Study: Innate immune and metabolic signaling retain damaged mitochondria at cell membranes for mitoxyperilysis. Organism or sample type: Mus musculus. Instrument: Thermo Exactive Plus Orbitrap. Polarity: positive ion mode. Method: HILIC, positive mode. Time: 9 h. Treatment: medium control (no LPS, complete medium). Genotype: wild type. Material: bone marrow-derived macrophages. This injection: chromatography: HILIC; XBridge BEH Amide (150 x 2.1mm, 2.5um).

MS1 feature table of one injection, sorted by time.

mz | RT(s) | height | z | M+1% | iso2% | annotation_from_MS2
97.065 | 310 | 3.4e6 | - | - | - |
114.091 | 312 | 5.4e8 | 1 | 7 | - | C6H12NO+
154.123 | 312 | 7.4e7 | - | - | - | C9H16NO+
145.170 | 312 | 6.2e7 | 1 | 9 | - | C8H21N2+
187.094 | 312 | 2.2e7 | - | - | - |
476.264 | 312 | 1.9e7 | - | - | - |
231.120 | 312 | 1.6e7 | - | - | - |
157.083 | 312 | 1.2e7 | - | - | - |
176.105 | 312 | 1.1e7 | - | - | - |
136.073 | 312 | 8.9e6 | - | - | - |
100.112 | 312 | 8.3e6 | - | - | - |
453.188 | 312 | 7.6e6 | - | - | - |
183.149 | 312 | 7.3e6 | - | - | - |
102.055 | 312 | 4.5e6 | - | - | - |
289.162 | 312 | 3.9e6 | - | - | - |
429.190 | 312 | 3.6e6 | - | - | - |
118.123 | 312 | 3.3e6 | - | - | - |
217.104 | 315 | 1.6e8 | 1 | 8 | - |
261.130 | 315 | 4.3e7 | 1 | 10 | - |
195.123 | 315 | 2.8e7 | 1 | 9 | - |
305.156 | 315 | 2.2e7 | - | - | - |
240.180 | 315 | 1.8e7 | - | - | - |
117.139 | 315 | 1.7e7 | - | - | - | C6H17N2+
284.206 | 315 | 1.4e7 | - | - | - |
239.148 | 315 | 1.4e7 | - | - | - |
135.080 | 315 | 1.1e7 | - | - | - |
165.076 | 315 | 8.5e6 | - | - | - |
328.232 | 315 | 8.0e6 | - | - | - |
208.190 | 315 | 5.6e6 | - | - | - |
283.174 | 315 | 4.5e6 | - | - | - |
300.201 | 315 | 4.1e6 | - | - | - |
786.598 | 317 | 6.9e6 | 1 | 53 | 12 | PC 36:2, C44H84NO8P [M+H]+
393.208 | 317 | 6.7e6 | - | - | - |
388.253 | 317 | 5.1e6 | - | - | - |
782.565 | 317 | 4.6e6 | 1 | 44 | - | C42H82NNaO8P+
732.551 | 319 | 1.1e7 | 1 | 43 | 14 |
760.582 | 319 | 1.1e7 | 1 | 45 | 11 | PC 34:1, C42H82NO8P [M+H]+
758.566 | 319 | 5.7e6 | 1 | 45 | - |
185.115 | 321 | 1.1e8 | 1 | 9 | 1 |
173.078 | 321 | 6.3e7 | 1 | 6 | 1 |
